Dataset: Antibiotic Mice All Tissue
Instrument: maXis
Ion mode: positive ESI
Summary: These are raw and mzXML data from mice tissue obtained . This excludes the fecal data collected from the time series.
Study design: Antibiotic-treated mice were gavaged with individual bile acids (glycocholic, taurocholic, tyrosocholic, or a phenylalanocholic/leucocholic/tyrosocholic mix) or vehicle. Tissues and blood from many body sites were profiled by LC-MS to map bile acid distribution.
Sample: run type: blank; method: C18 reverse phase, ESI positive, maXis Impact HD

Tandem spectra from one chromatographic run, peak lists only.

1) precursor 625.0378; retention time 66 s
major (50-100%): 622.0280. moderate (10-50%): 540.0062	623.0309. minor (0-10%): 393.9692	415.9712	455.9867	475.9947	477.9881	541.0115	558.0127.

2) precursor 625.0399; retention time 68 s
major (50-100%): 622.0311. moderate (10-50%): 540.0082	623.0345. minor (0-10%): 393.9706	415.9731	455.9889	475.9978	477.9902	541.0110	558.0181.

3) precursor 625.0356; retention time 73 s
major (50-100%): 622.0275. moderate (10-50%): 540.0062	623.0306. minor (0-10%): 393.9706	413.9773	455.9881	475.9961	477.9859	541.0082	558.0178.

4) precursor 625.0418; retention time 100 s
major (50-100%): 622.0242. moderate (10-50%): 540.0030	623.0277. minor (0-10%): 393.9705	413.9761	455.9857	475.9909	477.9872	541.0082	558.0141.

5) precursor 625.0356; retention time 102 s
major (50-100%): 622.0289. moderate (10-50%): 540.0068	623.0320. minor (0-10%): 393.9682	415.9723	455.9854	475.9914	477.9893	541.0099	558.0162.

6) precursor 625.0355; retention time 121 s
major (50-100%): 622.0286. moderate (10-50%): 540.0061	623.0309. minor (0-10%): 393.9701	415.9715	455.9871	475.9942	477.9911	541.0093	558.0128.

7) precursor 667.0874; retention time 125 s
major (50-100%): 622.0405. moderate (10-50%): 623.0010	623.0331. minor (0-10%): 272.2292	540.0057.

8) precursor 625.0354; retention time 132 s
major (50-100%): 622.0278. moderate (10-50%): 540.0052	623.0330. minor (0-10%): 393.9710	415.9678	455.9862	475.9931	477.9901	541.0106	558.0168.

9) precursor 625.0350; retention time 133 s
major (50-100%): 622.0312. moderate (10-50%): 540.0085	623.0342. minor (0-10%): 393.9686	415.9712	455.9898	475.9948	477.9897	541.0130	558.0186.

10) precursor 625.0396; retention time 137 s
major (50-100%): 622.0311. moderate (10-50%): 540.0068	623.0348. minor (0-10%): 393.9691	413.9795	455.9867	475.9969	477.9881	541.0088	558.0161.

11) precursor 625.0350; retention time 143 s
major (50-100%): 622.0273. moderate (10-50%): 540.0043	623.0300. minor (0-10%): 331.9521	393.9718	455.9872	475.9933	477.9892	541.0097	558.0155.

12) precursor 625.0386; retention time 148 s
major (50-100%): 622.0308. moderate (10-50%): 540.0073	623.0333. minor (0-10%): 393.9693	415.9722	455.9886	475.9926	477.9911	541.0119	558.0201.

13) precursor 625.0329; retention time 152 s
major (50-100%): 622.0294. moderate (10-50%): 540.0065	623.0332. minor (0-10%): 393.9703	413.9760	455.9878	475.9921	477.9897	541.0120	558.0172.

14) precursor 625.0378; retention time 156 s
major (50-100%): 622.0295. moderate (10-50%): 540.0067	623.0346. minor (0-10%): 393.9703	413.9773	455.9850	475.9904	477.9880	541.0114	558.0186.

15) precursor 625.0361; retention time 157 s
major (50-100%): 622.0281. moderate (10-50%): 540.0051	623.0302. minor (0-10%): 393.9705	413.9740	455.9878	475.9936	477.9890	541.0125	558.0140.

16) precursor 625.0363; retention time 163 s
major (50-100%): 622.0297. moderate (10-50%): 540.0063	623.0306. minor (0-10%): 393.9688	413.9796	455.9915	475.9908	477.9890	541.0113	558.0167.

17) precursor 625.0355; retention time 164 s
major (50-100%): 622.0303. moderate (10-50%): 540.0079	623.0319. minor (0-10%): 331.9537	393.9701	413.9773	455.9871	475.9949	477.9910	558.0212.

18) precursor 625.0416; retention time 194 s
major (50-100%): 622.0310. moderate (10-50%): 540.0046	623.0323. minor (0-10%): 331.9518	393.9708	455.9928	475.9926	477.9951	541.0110	558.0170.

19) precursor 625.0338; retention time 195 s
major (50-100%): 622.0266. moderate (10-50%): 540.0031	623.0317. minor (0-10%): 393.9704	415.9726	455.9897	475.9875	477.9856	541.0081	558.0149.

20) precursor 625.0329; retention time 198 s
major (50-100%): 622.0302. moderate (10-50%): 540.0075	623.0331. minor (0-10%): 393.9709	413.9809	455.9879	475.9945	477.9906	541.0118	558.0179.

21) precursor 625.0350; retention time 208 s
major (50-100%): 622.0363. moderate (10-50%): 540.0096	623.0377. minor (0-10%): 393.9761	413.9795	455.9927	475.9934	477.9960	541.0114	558.0185.

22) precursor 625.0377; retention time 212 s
major (50-100%): 622.0295. moderate (10-50%): 540.0070	623.0325. minor (0-10%): 393.9714	413.9814	415.9724	475.9957	477.9894	541.0132	558.0177.

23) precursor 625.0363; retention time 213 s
major (50-100%): 622.0283. moderate (10-50%): 540.0056	623.0305. minor (0-10%): 393.9716	415.9693	455.9883	475.9980	477.9920	541.0110	558.0150.

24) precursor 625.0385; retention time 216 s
major (50-100%): 622.0268. moderate (10-50%): 540.0042	623.0297. minor (0-10%): 393.9697	415.9698	455.9875	475.9937	477.9864	541.0084	558.0168.

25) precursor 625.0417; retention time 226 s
major (50-100%): 622.0273. moderate (10-50%): 540.0078	623.0311. minor (0-10%): 393.9705	415.9713	455.9901	475.9961	477.9847	541.0084	558.0154.

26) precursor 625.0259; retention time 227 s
major (50-100%): 622.0311. moderate (10-50%): 540.0077	623.0344. minor (0-10%): 393.9741	415.9765	455.9902	475.9911	477.9908	541.0093	558.0173.

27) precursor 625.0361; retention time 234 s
major (50-100%): 622.0430. moderate (10-50%): 540.0196	623.0453. minor (0-10%): 331.9555	393.9777	455.9841	476.0048	477.9980	541.0190	558.0349.

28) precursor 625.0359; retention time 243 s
major (50-100%): 622.0362. moderate (10-50%): 540.0092	623.0389. minor (0-10%): 393.9755	415.9779	455.9855	475.9998	477.9914	541.0119	558.0171.

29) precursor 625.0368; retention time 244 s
major (50-100%): 622.0296. moderate (10-50%): 540.0052	623.0321. minor (0-10%): 393.9706	413.9764	415.9771	455.9894	477.9897	541.0068	558.0148.

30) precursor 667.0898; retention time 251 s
major (50-100%): 622.0356. moderate (10-50%): 540.0068	623.0241. minor (0-10%): 86.0955	243.9367	269.9518	396.9987	451.8925	559.0344	621.9459.

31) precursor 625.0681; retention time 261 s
major (50-100%): 622.0142	622.0558. moderate (10-50%): 539.9905	540.0330	623.0248	623.0566. minor (0-10%): 393.9583	477.9960	557.9897	558.0441.

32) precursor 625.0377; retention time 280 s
major (50-100%): 622.0273. moderate (10-50%): 540.0054	623.0284. minor (0-10%): 393.9711	415.9691	455.9868	475.9963	477.9861	541.0056	558.0156.

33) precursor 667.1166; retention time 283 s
major (50-100%): 622.0364. moderate (10-50%): 540.0093	621.9835. minor (0-10%): 309.9648	315.8759	371.0138	554.9478	601.9451	623.0032	623.0482.

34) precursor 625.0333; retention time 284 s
major (50-100%): 621.9802	622.0566. moderate (10-50%): 539.9678	540.0306	622.9786	623.0597. minor (0-10%): 393.9817	476.0133	478.0107	558.0439.

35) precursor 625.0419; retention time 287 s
major (50-100%): 622.0294. moderate (10-50%): 540.0071	623.0299. minor (0-10%): 331.9511	393.9741	413.9780	415.9739	475.9930	477.9903	558.0142.

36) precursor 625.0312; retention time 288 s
major (50-100%): 622.0275. moderate (10-50%): 540.0087	623.0333. minor (0-10%): 331.9610	393.9748	415.9739	455.9854	475.9805	477.9939	558.0312.

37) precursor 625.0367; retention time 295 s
major (50-100%): 622.0283. moderate (10-50%): 540.0067	623.0322. minor (0-10%): 393.9681	413.9743	455.9882	475.9890	477.9887	541.0109	558.0151.

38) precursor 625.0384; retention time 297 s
major (50-100%): 622.0299. moderate (10-50%): 540.0085	623.0323. minor (0-10%): 393.9713	415.9754	455.9906	475.9937	477.9901	541.0083	558.0167.

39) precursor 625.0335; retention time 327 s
major (50-100%): 622.0287. moderate (10-50%): 540.0073	623.0311. minor (0-10%): 393.9724	413.9775	455.9847	475.9971	477.9893	541.0082	558.0226.

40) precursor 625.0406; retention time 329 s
major (50-100%): 622.0306. moderate (10-50%): 540.0070	623.0333. minor (0-10%): 393.9708	415.9738	455.9849	475.9977	477.9911	541.0079	558.0155.

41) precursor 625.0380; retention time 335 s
major (50-100%): 622.0282. moderate (10-50%): 540.0070	623.0341. minor (0-10%): 393.9688	415.9740	455.9924	475.9932	477.9910	541.0117	558.0191.

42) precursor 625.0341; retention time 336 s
major (50-100%): 622.0283. moderate (10-50%): 540.0049	623.0325. minor (0-10%): 393.9716	415.9688	455.9890	475.9917	477.9890	541.0074	558.0131.

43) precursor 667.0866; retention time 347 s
major (50-100%): 622.0300. moderate (10-50%): 415.9758	623.0493. minor (0-10%): 135.1130	337.2796	499.0350	540.0115.

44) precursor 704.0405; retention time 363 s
major (50-100%): 184.0720	644.0048. moderate (10-50%): 645.0112. minor (0-10%): 186.0798	337.2755	454.9673	602.9280.

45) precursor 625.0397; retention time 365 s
major (50-100%): 622.0294. moderate (10-50%): 540.0079	623.0321. minor (0-10%): 393.9724	415.9714	455.9832	475.9969	477.9886	541.0088	558.0153.

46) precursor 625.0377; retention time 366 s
major (50-100%): 622.0287. moderate (10-50%): 540.0058	623.0314. minor (0-10%): 393.9704	413.9791	455.9897	475.9967	477.9911	541.0067	558.0115.

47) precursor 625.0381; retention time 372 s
major (50-100%): 622.0295. moderate (10-50%): 540.0056	623.0316. minor (0-10%): 393.9712	415.9736	455.9860	475.9977	477.9853	541.0059	558.0142.

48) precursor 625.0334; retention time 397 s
major (50-100%): 622.0278. moderate (10-50%): 540.0048	623.0306. minor (0-10%): 393.9720	413.9735	415.9718	475.9887	477.9930	541.0102	558.0163.

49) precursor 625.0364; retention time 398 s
major (50-100%): 622.0295. moderate (10-50%): 540.0067	623.0298. minor (0-10%): 393.9663	415.9753	455.9865	475.9986	477.9889	541.0112	558.0124.

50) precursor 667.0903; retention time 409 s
major (50-100%): 622.0275. moderate (10-50%): 621.9738	623.0353. minor (0-10%): 256.8280	331.9469	337.2668	374.0307	540.0002	541.0136	621.9250.

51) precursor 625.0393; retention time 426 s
major (50-100%): 622.0260. moderate (10-50%): 540.0035	623.0296. minor (0-10%): 351.9580	393.9728	455.9841	475.9886	477.9897	540.9968	558.0123.

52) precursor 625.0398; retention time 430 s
major (50-100%): 622.0294. moderate (10-50%): 540.0071	623.0338. minor (0-10%): 393.9721	455.9847	475.9951	477.9932	541.0092	558.0190.

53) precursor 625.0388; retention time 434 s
major (50-100%): 622.0298. moderate (10-50%): 540.0082	623.0339. minor (0-10%): 393.9655	415.9772	455.9907	475.9901	477.9872	541.0083	558.0181.

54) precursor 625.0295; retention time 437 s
major (50-100%): 622.0309. moderate (10-50%): 540.0049	623.0333. minor (0-10%): 393.9720	415.9748	455.9876	475.9951	477.9875	541.0081	558.0226.

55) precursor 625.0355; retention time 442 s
major (50-100%): 622.0261. moderate (10-50%): 540.0060	623.0275. minor (0-10%): 393.9697	413.9761	455.9818	475.9901	477.9878	541.0071	558.0131.

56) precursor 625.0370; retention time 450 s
major (50-100%): 622.0325. moderate (10-50%): 540.0073	623.0331. minor (0-10%): 393.9703	415.9787	455.9913	475.9935	477.9887	541.0009	558.0176.

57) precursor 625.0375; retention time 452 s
major (50-100%): 622.0286. moderate (10-50%): 540.0056	623.0300. minor (0-10%): 351.9577	393.9720	413.9736	455.9879	475.9928	477.9914	558.0153.

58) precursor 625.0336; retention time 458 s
major (50-100%): 622.0212. moderate (10-50%): 540.0032	623.0230. minor (0-10%): 393.9666	413.9797	455.9797	475.9880	477.9824	541.0016	558.0054.

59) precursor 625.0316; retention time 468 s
major (50-100%): 622.0305. moderate (10-50%): 540.0093	623.0316. minor (0-10%): 289.9371	393.9675	455.9845	475.9922	477.9909	541.0048	558.0162.

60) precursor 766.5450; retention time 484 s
major (50-100%): 184.0728. moderate (10-50%): 185.0775	339.2894	625.5170. minor (0-10%): 86.0954	109.0985	135.1153	203.1796	330.2981	626.5084.

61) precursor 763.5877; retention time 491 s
major (50-100%): 184.0725. moderate (10-50%): 185.0750	481.3574	625.5224. minor (0-10%): 104.1059	269.2207	339.2837	480.3320	579.4677	626.5286.

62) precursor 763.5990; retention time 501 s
major (50-100%): 184.0730. moderate (10-50%): 185.0773	625.5228. minor (0-10%): 86.0787	184.0465	203.1770	339.2948	340.3036	457.2440	480.3470.

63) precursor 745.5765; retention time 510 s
major (50-100%): 184.0742. moderate (10-50%): 385.2730	386.2729. minor (0-10%): 91.0536	95.0844	144.0875	199.1443	365.2656	600.5194	608.5250.

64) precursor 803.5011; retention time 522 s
major (50-100%): 184.0733. moderate (10-50%): 266.9921	283.9973. minor (0-10%): 146.9855	185.0755	282.0044	385.3019	520.5204	620.4766	621.4893.

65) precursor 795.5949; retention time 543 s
major (50-100%): 184.0746. moderate (10-50%): 185.0604	216.0621	438.2941	439.3004	606.5496. minor (0-10%): 145.1001	185.0838	198.0511	457.2400.

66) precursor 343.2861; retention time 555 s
major (50-100%): 184.0747	264.2673. moderate (10-50%): 125.0032. minor (0-10%): 80.0554	86.0967	95.0738	126.0064	179.1824	265.2691.

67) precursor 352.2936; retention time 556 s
major (50-100%): 184.0732	264.2693. moderate (10-50%): 185.0723. minor (0-10%): 86.0976	96.0842	109.0942	125.0040	256.2411	256.2676	265.2696.

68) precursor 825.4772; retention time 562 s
major (50-100%): 305.9823. moderate (10-50%): 206.0555	306.9853. minor (0-10%): 184.0675	283.9884	303.9839	419.1536	440.0340	521.2186	563.1014.

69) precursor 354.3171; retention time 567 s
major (50-100%): 184.0718. moderate (10-50%): 98.9791	124.9976	264.2602. minor (0-10%): 81.0592	82.0648	99.0602	135.1132	140.1382.

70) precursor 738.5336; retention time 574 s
major (50-100%): 184.0732. moderate (10-50%): 306.2855	601.5198. minor (0-10%): 121.1041	186.0777	247.2383	263.2405	265.2493	306.2267	337.2679.

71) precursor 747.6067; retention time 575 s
major (50-100%): 184.0724. moderate (10-50%): 203.1758	361.2755	390.2793	609.5244	703.4550. minor (0-10%): 109.0997	125.0030	164.0052	704.4684.

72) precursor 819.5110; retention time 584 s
major (50-100%): 184.0747. moderate (10-50%): 185.0755	283.9984	284.9974	337.2737. minor (0-10%): 160.1295	268.0017	339.2852	630.5361	802.2180.

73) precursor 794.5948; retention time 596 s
major (50-100%): 184.0740. moderate (10-50%): 185.0810	190.9003. minor (0-10%): 107.0880	138.0918	146.9842	185.0646	341.3040	362.2665	606.5364.

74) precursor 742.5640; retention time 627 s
major (50-100%): 184.0724. moderate (10-50%): 185.0762	306.2802. minor (0-10%): 95.0885	137.1256	146.9798	160.0506	318.2762	443.2451	502.3250.

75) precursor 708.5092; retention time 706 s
major (50-100%): 495.2623	551.3270	607.3933. moderate (10-50%): 496.2725	552.3284	608.3915	609.4025	663.4525	664.4623. minor (0-10%): 665.4608.

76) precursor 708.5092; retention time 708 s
major (50-100%): 495.2651	551.3266	607.3921. moderate (10-50%): 496.2722	552.3282	608.3952	663.4545	664.4559. minor (0-10%): 609.3976	665.4537.

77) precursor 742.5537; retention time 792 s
major (50-100%): 184.0731. moderate (10-50%): 185.0612	185.0867	601.5144. minor (0-10%): 158.9476	191.1712	302.7830	460.3002	601.5550	605.4762.

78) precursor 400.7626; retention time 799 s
major (50-100%): 184.0735. moderate (10-50%): 115.9631	185.0755. minor (0-10%): 117.9547	133.9726	177.9828	179.0383	197.0567	214.9242	320.1826.

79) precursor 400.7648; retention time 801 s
major (50-100%): 184.0741. moderate (10-50%): 115.9611	117.9601	126.9726	133.9723	185.0759	256.0061	359.9920. minor (0-10%): 148.9613	149.9882.

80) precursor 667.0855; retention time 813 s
major (50-100%): 622.0157. moderate (10-50%): 623.0134	623.0706. minor (0-10%): 419.9225	455.8818	456.8770	539.9553	540.0148	622.1501	624.0068.

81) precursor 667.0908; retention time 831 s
major (50-100%): 622.0464. moderate (10-50%): 621.8360	621.8986	621.9499	623.0455. minor (0-10%): 477.9925	540.0075	568.0038	622.9440	624.0429.
